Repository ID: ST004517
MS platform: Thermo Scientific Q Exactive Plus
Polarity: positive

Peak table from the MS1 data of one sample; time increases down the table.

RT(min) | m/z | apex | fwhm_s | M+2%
11.09 | 549.5865 | 5.1e5 | 5 | -
11.09 | 738.1217 | 5.0e5 | 3 | -
11.09 | 549.3374 | 5.0e5 | 6 | -
11.09 | 563.7462 | 4.8e5 | 5 | -
11.09 | 568.7465 | 4.8e5 | 5 | -
11.09 | 566.9514 | 4.6e5 | 4 | -
11.11 | 468.3312 | 3.9e6 | 4 | -
11.11 | 594.3769 | 3.6e6 | 3 | -
11.11 | 594.1763 | 3.5e6 | 3 | -
11.11 | 90.9525 | 3.3e6 | 3 | -
11.11 | 337.2520 | 2.5e6 | 4 | -
11.11 | 90.8396 | 2.5e6 | 3 | -
11.11 | 593.9756 | 2.2e6 | 4 | -
11.11 | 580.7557 | 2.2e6 | 3 | -
11.11 | 594.5779 | 2.1e6 | 3 | -
11.11 | 590.7712 | 1.8e6 | 3 | -
11.11 | 583.9607 | 1.7e6 | 3 | -
11.11 | 580.5549 | 1.6e6 | 4 | -
11.11 | 587.3659 | 1.6e6 | 3 | -
11.11 | 815.5656 | 1.5e6 | 4 | -
11.11 | 587.5666 | 1.5e6 | 3 | 93
11.11 | 577.3507 | 1.5e6 | 4 | -
11.11 | 452.3365 | 1.4e6 | 5 | -
11.11 | 577.1495 | 1.4e6 | 3 | -
11.11 | 90.9509 | 1.3e6 | 3 | -
11.11 | 469.6114 | 1.3e6 | 4 | -
11.11 | 91.0541 | 1.2e6 | 4 | -
11.11 | 583.7598 | 1.2e6 | 3 | -
11.11 | 431.2759 | 1.2e6 | 6 | -
11.11 | 241.1949 | 1.2e6 | 4 | -
11.11 | 105.0696 | 1.2e6 | 4 | -
11.11 | 584.3620 | 1.1e6 | 2 | -
11.11 | 584.1616 | 1.1e6 | 3 | -
11.11 | 579.5626 | 1.1e6 | 4 | -
11.11 | 579.1614 | 9.5e5 | 5 | -
11.11 | 590.5702 | 8.8e5 | 4 | -
11.11 | 560.5933 | 8.4e5 | 3 | -
11.11 | 577.5510 | 8.1e5 | 3 | -
11.11 | 724.4024 | 8.1e5 | 5 | -
11.11 | 553.8433 | 8.0e5 | 3 | -
11.11 | 871.4992 | 8.0e5 | 4 | -
11.11 | 119.0852 | 7.9e5 | 4 | -
11.11 | 591.1722 | 7.5e5 | 3 | -
11.11 | 580.9565 | 7.0e5 | 3 | -
11.11 | 556.9357 | 7.0e5 | 5 | -
11.11 | 577.7523 | 7.0e5 | 6 | -
11.11 | 539.5817 | 6.8e5 | 4 | -
11.11 | 587.7673 | 6.6e5 | 3 | -
11.11 | 572.3507 | 6.5e5 | 6 | -
11.11 | 658.3627 | 6.4e5 | 6 | -
11.11 | 145.1009 | 6.0e5 | 3 | -
11.11 | 463.9365 | 5.1e5 | 4 | -
11.11 | 450.3203 | 4.9e5 | 5 | -
11.11 | 713.4297 | 4.7e5 | 3 | -
11.11 | 708.9376 | 4.5e5 | 3 | -
11.11 | 159.1166 | 4.4e5 | 3 | -
11.12 | 839.5628 | 4.6e6 | 6 | 16
11.12 | 424.3052 | 4.1e6 | 4 | -
11.12 | 568.8558 | 2.3e6 | 3 | -
11.12 | 569.1066 | 2.2e6 | 3 | -
11.12 | 371.2576 | 2.1e6 | 4 | 45
11.12 | 783.4520 | 1.8e6 | 4 | -
11.12 | 590.9723 | 1.5e6 | 4 | -
11.12 | 695.4002 | 1.5e6 | 4 | -
11.12 | 579.3623 | 1.3e6 | 6 | -
11.12 | 562.3352 | 1.1e6 | 3 | -
11.12 | 564.5988 | 1.1e6 | 2 | -
11.12 | 550.3369 | 9.8e5 | 4 | -
11.12 | 560.3421 | 9.1e5 | 4 | -
11.12 | 579.7642 | 8.4e5 | 4 | -
11.12 | 552.0798 | 7.6e5 | 2 | -
11.12 | 556.3375 | 7.3e5 | 4 | -
11.12 | 556.0864 | 7.1e5 | 4 | -
11.12 | 454.3525 | 6.6e5 | 5 | -
11.12 | 564.8504 | 6.3e5 | 3 | -
11.12 | 749.2187 | 5.5e5 | 3 | -
11.12 | 565.7411 | 5.5e5 | 3 | -
11.12 | 504.2401 | 5.3e5 | 6 | -
11.12 | 353.2476 | 5.1e5 | 4 | -
11.12 | 458.5952 | 5.1e5 | 3 | -
11.12 | 107.0854 | 4.9e5 | 4 | -
11.12 | 552.3313 | 4.8e5 | 4 | -
11.13 | 602.9818 | 3.8e6 | 3 | -
11.13 | 528.3125 | 3.6e6 | 4 | -
11.13 | 603.1822 | 2.5e6 | 3 | -
11.13 | 602.7808 | 2.2e6 | 4 | -
11.13 | 290.2687 | 2.0e6 | 4 | -
11.13 | 599.5761 | 1.8e6 | 5 | -
11.13 | 603.3833 | 1.6e6 | 3 | -
11.13 | 585.9549 | 1.6e6 | 3 | -
11.13 | 589.3603 | 1.5e6 | 3 | -
11.13 | 586.1560 | 1.5e6 | 4 | -
11.13 | 588.1672 | 1.3e6 | 4 | -
11.13 | 596.1716 | 1.3e6 | 3 | -
11.13 | 589.1597 | 1.3e6 | 3 | -
11.13 | 596.3718 | 1.3e6 | 3 | 70
11.13 | 522.6372 | 1.2e6 | 4 | -
11.13 | 84.0809 | 1.2e6 | 301 | -
11.13 | 592.9663 | 1.2e6 | 3 | -
11.13 | 516.9613 | 1.2e6 | 4 | -
11.13 | 599.7770 | 1.2e6 | 4 | -
11.13 | 592.7660 | 1.2e6 | 3 | 106
11.13 | 588.3692 | 1.1e6 | 4 | -
11.13 | 587.9667 | 1.1e6 | 4 | -
11.13 | 599.3757 | 1.1e6 | 3 | -
11.13 | 511.6203 | 8.2e5 | 3 | -
11.13 | 599.9780 | 7.6e5 | 4 | -
11.13 | 746.4155 | 7.4e5 | 5 | -
11.13 | 589.7622 | 6.9e5 | 3 | -
11.13 | 680.3764 | 6.5e5 | 6 | -
11.13 | 589.9618 | 6.3e5 | 5 | -
11.13 | 595.9700 | 5.8e5 | 4 | -
11.13 | 577.9523 | 5.7e5 | 6 | -
11.13 | 550.5876 | 5.7e5 | 4 | -
11.13 | 584.5617 | 5.6e5 | 5 | -
11.13 | 586.5571 | 5.3e5 | 6 | -
11.13 | 595.1631 | 5.2e5 | 4 | -
11.15 | 611.7868 | 2.8e6 | 3 | -
11.15 | 611.9874 | 2.5e6 | 4 | -
11.15 | 580.1129 | 1.8e6 | 4 | -
11.15 | 579.8622 | 1.6e6 | 3 | -
11.15 | 611.5862 | 1.5e6 | 3 | -
11.15 | 608.3819 | 1.3e6 | 2 | -
11.15 | 612.1884 | 1.2e6 | 3 | -
11.15 | 484.2869 | 1.1e6 | 4 | -
11.15 | 601.5711 | 1.1e6 | 2 | -
11.15 | 598.1653 | 9.6e5 | 4 | -
11.15 | 604.9762 | 8.9e5 | 4 | -
11.15 | 597.1734 | 8.8e5 | 4 | -
11.15 | 489.2666 | 8.1e5 | 4 | -
11.15 | 571.3478 | 7.9e5 | 2 | -
11.15 | 605.1770 | 7.7e5 | 3 | 87
11.15 | 608.1807 | 7.4e5 | 3 | -
11.15 | 597.9640 | 6.4e5 | 3 | -
11.15 | 472.9357 | 6.2e5 | 5 | -
11.15 | 575.8561 | 6.1e5 | 3 | -
11.15 | 567.3431 | 5.9e5 | 3 | -
11.15 | 574.5466 | 5.8e5 | 3 | -
11.15 | 601.3699 | 5.8e5 | 2 | -
11.15 | 604.7753 | 5.7e5 | 3 | -
11.15 | 598.5668 | 5.6e5 | 3 | -
11.15 | 576.1071 | 5.1e5 | 3 | -
11.15 | 567.0929 | 4.8e5 | 4 | -
11.15 | 478.6111 | 4.6e5 | 5 | -
11.16 | 542.9879 | 3.0e6 | 4 | -
11.16 | 596.9723 | 1.2e6 | 4 | -
11.16 | 537.3125 | 9.9e5 | 5 | -
11.16 | 531.6364 | 9.2e5 | 4 | -
11.16 | 561.5947 | 5.9e5 | 4 | -
11.16 | 561.3435 | 5.5e5 | 5 | -
11.16 | 520.1658 | 5.1e5 | 3 | -
11.16 | 583.3545 | 4.9e5 | 7 | -
11.17 | 620.5920 | 2.0e6 | 3 | -
11.17 | 620.7927 | 1.5e6 | 4 | -
11.17 | 591.1192 | 1.4e6 | 3 | -
11.17 | 620.3913 | 1.1e6 | 3 | -
11.17 | 590.8684 | 1.1e6 | 3 | -
11.17 | 620.9941 | 1.0e6 | 3 | -
11.17 | 525.9616 | 1.0e6 | 4 | -
11.17 | 617.1865 | 9.6e5 | 3 | -
11.17 | 605.7775 | 9.2e5 | 4 | -
11.17 | 605.9785 | 8.5e5 | 3 | -
11.17 | 606.9705 | 7.7e5 | 3 | -
11.17 | 603.7657 | 7.6e5 | 3 | -
11.17 | 613.7817 | 7.4e5 | 3 | -
11.17 | 333.2632 | 7.4e5 | 3 | -
11.17 | 617.3874 | 6.6e5 | 5 | -
11.17 | 805.4651 | 6.6e5 | 4 | -
11.17 | 606.7697 | 6.3e5 | 3 | -
11.17 | 616.9858 | 5.7e5 | 3 | -
11.17 | 605.5770 | 5.6e5 | 5 | -
11.17 | 582.3574 | 5.6e5 | 4 | -
11.17 | 610.1755 | 5.4e5 | 2 | -
11.17 | 613.9817 | 5.4e5 | 3 | -
11.17 | 610.3759 | 5.2e5 | 3 | -
11.17 | 574.3450 | 4.9e5 | 5 | -
11.17 | 610.5769 | 4.9e5 | 3 | -
11.17 | 603.9666 | 4.5e5 | 3 | -
11.19 | 629.3974 | 1.7e6 | 3 | -
11.19 | 629.5979 | 1.6e6 | 3 | -
11.19 | 498.9621 | 1.3e6 | 4 | -
11.19 | 629.1966 | 1.1e6 | 3 | -
11.19 | 527.5033 | 9.6e5 | 3 | -
11.19 | 614.5829 | 9.0e5 | 4 | -
11.19 | 629.7989 | 8.0e5 | 3 | -
11.19 | 527.6709 | 7.7e5 | 3 | -
11.19 | 625.9921 | 7.2e5 | 3 | -
11.19 | 622.5870 | 6.3e5 | 3 | -
11.19 | 619.1814 | 6.1e5 | 3 | -
11.19 | 614.3827 | 6.1e5 | 4 | -
11.19 | 614.7838 | 6.0e5 | 4 | -
11.19 | 615.9766 | 5.9e5 | 3 | -
11.19 | 572.6014 | 5.6e5 | 4 | -
11.19 | 626.1927 | 5.4e5 | 3 | -
11.19 | 615.5747 | 5.4e5 | 2 | -
11.19 | 491.1541 | 5.2e5 | 4 | -
11.19 | 619.3823 | 4.9e5 | 3 | -
11.19 | 625.7909 | 4.6e5 | 2 | -
11.20 | 557.6637 | 2.6e6 | 3 | -
11.20 | 602.1262 | 1.4e6 | 3 | -
11.20 | 601.8752 | 1.2e6 | 3 | -
11.20 | 638.4033 | 1.0e6 | 3 | -
11.20 | 638.2027 | 9.6e5 | 3 | -
11.20 | 534.8412 | 9.6e5 | 3 | -
11.20 | 551.9879 | 9.0e5 | 4 | -
11.20 | 546.3122 | 8.2e5 | 4 | -
11.20 | 638.0017 | 8.0e5 | 2 | -
11.20 | 534.6737 | 7.4e5 | 2 | -
11.20 | 540.6369 | 6.8e5 | 4 | -
11.20 | 638.6040 | 6.2e5 | 3 | -
11.20 | 621.1756 | 6.0e5 | 2 | -
11.20 | 623.3886 | 5.8e5 | 4 | -
11.20 | 631.3921 | 5.2e5 | 2 | -
11.20 | 487.6110 | 5.0e5 | 4 | -
11.20 | 493.2867 | 4.7e5 | 4 | -
11.20 | 623.1877 | 4.4e5 | 4 | -
11.21 | 506.2777 | 1.7e6 | 3 | -
11.21 | 542.1787 | 8.9e5 | 4 | -
11.21 | 453.2301 | 8.1e5 | 3 | -
11.21 | 511.2832 | 7.4e5 | 10 | -
11.21 | 647.0080 | 6.1e5 | 4 | -
11.21 | 542.0115 | 5.9e5 | 3 | -
11.21 | 647.2086 | 5.9e5 | 3 | -
11.21 | 623.5894 | 5.1e5 | 4 | -
11.21 | 633.3864 | 4.4e5 | 2 | -
11.23 | 572.3387 | 2.3e6 | 4 | -
11.23 | 513.6372 | 1.3e6 | 4 | -
11.23 | 549.5165 | 1.3e6 | 2 | -
11.23 | 613.1326 | 1.0e6 | 4 | -
11.23 | 612.8820 | 9.1e5 | 4 | -
11.23 | 566.6636 | 8.7e5 | 3 | -
11.23 | 655.8134 | 8.1e5 | 2 | -
11.23 | 549.3493 | 8.1e5 | 4 | -
11.23 | 560.9880 | 6.6e5 | 4 | -
11.23 | 507.9622 | 5.8e5 | 4 | -
11.23 | 656.0141 | 5.5e5 | 3 | -
11.23 | 632.1935 | 5.1e5 | 3 | -
11.23 | 555.6470 | 4.9e5 | 4 | -
11.23 | 488.9468 | 4.5e5 | 6 | -
11.23 | 632.3944 | 4.5e5 | 3 | -
11.23 | 546.8461 | 4.4e5 | 2 | -
11.24 | 469.3521 | 3.1e6 | 3 | -
11.24 | 624.1392 | 1.1e6 | 3 | -
11.24 | 623.8886 | 8.2e5 | 3 | -
11.24 | 556.6875 | 6.9e5 | 3 | -
11.24 | 468.2126 | 5.3e5 | 4 | -
11.24 | 640.9992 | 5.0e5 | 3 | -
11.24 | 554.0166 | 4.5e5 | 3 | -
11.25 | 587.0147 | 2.2e6 | 4 | -
11.25 | 528.3129 | 1.3e6 | 4 | -
11.25 | 564.1926 | 1.2e6 | 4 | -
11.25 | 635.1463 | 9.0e5 | 3 | -
11.25 | 533.2927 | 6.3e5 | 4 | -
11.25 | 564.0251 | 6.3e5 | 3 | -
11.25 | 575.6636 | 6.3e5 | 4 | -
11.25 | 569.9887 | 6.2e5 | 4 | -
11.25 | 634.8951 | 5.7e5 | 4 | -
11.25 | 522.6378 | 4.6e5 | 5 | -
11.27 | 442.3372 | 2.1e6 | 10 | -
11.27 | 571.6975 | 1.1e6 | 2 | -
11.27 | 571.5305 | 1.0e6 | 3 | -
11.27 | 581.3392 | 7.3e5 | 4 | -
11.27 | 516.9621 | 5.6e5 | 4 | -
11.27 | 503.6221 | 5.4e5 | 5 | -
11.28 | 601.6902 | 2.4e6 | 3 | -
11.28 | 542.9884 | 1.3e6 | 4 | -
11.28 | 578.8680 | 1.1e6 | 3 | -
11.28 | 596.0147 | 8.1e5 | 3 | -
11.28 | 646.1527 | 7.4e5 | 3 | -
11.28 | 645.9016 | 7.3e5 | 3 | -
11.28 | 590.3388 | 6.3e5 | 3 | -
11.28 | 578.7007 | 6.1e5 | 3 | -
11.28 | 531.6376 | 5.7e5 | 3 | -
11.28 | 584.6640 | 5.4e5 | 4 | -
11.28 | 537.3131 | 4.6e5 | 4 | -
11.28 | 564.8448 | 4.4e5 | 4 | -
11.29 | 389.2686 | 1.2e6 | 4 | -
11.29 | 586.2057 | 9.2e5 | 3 | -
11.29 | 586.3734 | 7.4e5 | 3 | -
11.29 | 524.3209 | 6.2e5 | 3 | -
11.29 | 593.3758 | 5.6e5 | 3 | -
11.29 | 529.3345 | 5.6e5 | 3 | -
11.29 | 657.1589 | 5.4e5 | 3 | -
11.29 | 518.2975 | 5.2e5 | 5 | -
11.29 | 577.3355 | 5.2e5 | 4 | -
11.29 | 656.9085 | 4.4e5 | 6 | -
11.31 | 616.3652 | 1.9e6 | 3 | -
11.31 | 600.8807 | 9.4e5 | 2 | -
11.31 | 593.5432 | 9.1e5 | 3 | -
11.31 | 601.0485 | 8.9e5 | 2 | -
11.31 | 610.6901 | 8.2e5 | 3 | -
11.31 | 555.3084 | 6.3e5 | 6 | -
11.31 | 546.3130 | 5.7e5 | 3 | -
11.31 | 605.0144 | 5.5e5 | 3 | -
11.31 | 371.2581 | 5.1e5 | 4 | -
11.31 | 540.6373 | 4.8e5 | 3 | -
11.31 | 599.6736 | 4.6e5 | 4 | -
11.31 | 598.0430 | 4.4e5 | 2 | -
11.32 | 348.2745 | 3.2e6 | 4 | -
11.32 | 631.0404 | 1.8e6 | 4 | -
11.32 | 195.1380 | 1.6e6 | 4 | -
11.32 | 295.2269 | 1.5e6 | 4 | -
11.32 | 353.2298 | 1.4e6 | 4 | -
11.32 | 557.6640 | 1.3e6 | 4 | -
11.32 | 213.1485 | 8.8e5 | 4 | -
11.32 | 608.2186 | 7.2e5 | 3 | -
11.32 | 608.3863 | 6.4e5 | 3 | -
11.32 | 619.6899 | 5.8e5 | 5 | -
11.32 | 551.9885 | 5.7e5 | 4 | -
11.32 | 615.8916 | 5.6e5 | 2 | -
11.32 | 546.7439 | 5.2e5 | 3 | -
11.32 | 532.9732 | 5.1e5 | 5 | -
11.32 | 149.1325 | 4.4e5 | 4 | -
11.33 | 572.3392 | 1.5e6 | 3 | -
11.33 | 623.0611 | 6.6e5 | 2 | -
11.33 | 625.3652 | 6.4e5 | 4 | -
11.33 | 573.0079 | 6.3e5 | 3 | -
11.33 | 547.6483 | 6.1e5 | 5 | -
11.33 | 566.6642 | 5.7e5 | 3 | -
11.33 | 614.0145 | 5.6e5 | 4 | -
11.33 | 606.6842 | 5.3e5 | 9 | -
11.33 | 561.3231 | 4.5e5 | 3 | -
11.35 | 645.7162 | 1.9e6 | 3 | -
11.35 | 630.2316 | 7.9e5 | 3 | -
11.35 | 564.7562 | 6.7e5 | 3 | -
11.35 | 640.0408 | 6.1e5 | 3 | -
11.35 | 564.5552 | 5.8e5 | 2 | -
11.35 | 634.3645 | 5.6e5 | 3 | -
11.35 | 628.6903 | 5.2e5 | 3 | -
11.36 | 538.3377 | 3.1e6 | 3 | -
11.36 | 660.3915 | 1.8e6 | 3 | -
11.36 | 368.2643 | 7.7e5 | 9 | -
11.36 | 654.7163 | 6.9e5 | 3 | -
11.36 | 573.3605 | 6.6e5 | 3 | -
11.36 | 395.2904 | 6.0e5 | 5 | -
11.36 | 562.3239 | 5.8e5 | 4 | -
11.36 | 587.6831 | 5.1e5 | 4 | -
11.36 | 649.0403 | 4.8e5 | 3 | -
11.37 | 675.0669 | 1.5e6 | 4 | -
11.37 | 582.1657 | 6.6e5 | 4 | -
11.37 | 599.3356 | 6.0e5 | 7 | -
11.37 | 576.9992 | 5.8e5 | 5 | -
11.37 | 574.2221 | 5.1e5 | 2 | -
11.37 | 581.9648 | 4.8e5 | 3 | -
11.37 | 582.3650 | 4.7e5 | 7 | -
11.37 | 591.1713 | 4.7e5 | 3 | -
11.37 | 669.3914 | 4.5e5 | 3 | -
11.39 | 689.7422 | 1.2e6 | 4 | -
11.39 | 580.6557 | 5.4e5 | 3 | -
11.39 | 650.3757 | 4.8e5 | 7 | -
11.39 | 418.1892 | 4.6e5 | 3 | -
11.40 | 591.6745 | 6.7e5 | 5 | -
11.41 | 543.8280 | 1.2e6 | 4 | -
11.41 | 704.4174 | 1.1e6 | 3 | -
11.41 | 606.3496 | 7.6e5 | 5 | -
11.41 | 607.3124 | 7.2e5 | 4 | -
11.41 | 617.3886 | 6.0e5 | 3 | -
11.41 | 488.7961 | 5.9e5 | 3 | -
11.41 | 665.0515 | 5.0e5 | 7 | -
11.41 | 442.3164 | 4.9e5 | 5 | -
11.41 | 624.6829 | 4.8e5 | 4 | -
11.41 | 526.8022 | 4.5e5 | 6 | -
11.41 | 626.3930 | 4.5e5 | 5 | -
11.41 | 489.0469 | 4.4e5 | 3 | -
11.43 | 555.0863 | 1.6e6 | 7 | -
11.43 | 554.8353 | 1.4e6 | 7 | -
11.43 | 237.0757 | 1.3e6 | 4 | -
11.43 | 719.0931 | 1.1e6 | 3 | -
11.43 | 733.7685 | 9.3e5 | 3 | -
11.43 | 643.3596 | 7.0e5 | 3 | -
11.43 | 621.0252 | 6.7e5 | 8 | -
11.43 | 542.0656 | 6.1e5 | 2 | -
11.43 | 679.7268 | 5.7e5 | 6 | -
11.43 | 538.0596 | 5.3e5 | 6 | -
11.43 | 385.0911 | 5.3e5 | 4 | -
11.43 | 499.8026 | 4.8e5 | 3 | -
11.43 | 542.3165 | 4.7e5 | 6 | -
11.43 | 537.8081 | 4.4e5 | 6 | -
11.44 | 566.0928 | 1.6e6 | 6 | -
11.44 | 565.8419 | 1.4e6 | 6 | -
11.44 | 510.8094 | 7.1e5 | 4 | -
11.44 | 549.0661 | 6.6e5 | 6 | -
11.44 | 511.0601 | 6.4e5 | 3 | -
11.44 | 748.4437 | 6.4e5 | 4 | -
11.44 | 635.7004 | 5.7e5 | 8 | -
11.44 | 553.3216 | 5.7e5 | 5 | -
11.44 | 548.8150 | 4.9e5 | 6 | -
11.44 | 709.0775 | 4.4e5 | 6 | -
11.45 | 577.0991 | 1.8e6 | 6 | -
11.45 | 510.3424 | 1.7e6 | 3 | -
11.45 | 576.8482 | 1.7e6 | 6 | -
11.45 | 587.8546 | 1.4e6 | 6 | -
11.45 | 522.0666 | 9.6e5 | 3 | -
11.45 | 521.8157 | 9.2e5 | 3 | -
11.45 | 560.0730 | 6.4e5 | 2 | -
11.45 | 763.4542 | 6.3e5 | 5 | -
11.45 | 650.7105 | 5.1e5 | 7 | -
11.45 | 559.8216 | 5.0e5 | 5 | -
11.45 | 579.5923 | 4.9e5 | 6 | -
11.45 | 573.0933 | 4.7e5 | 3 | -
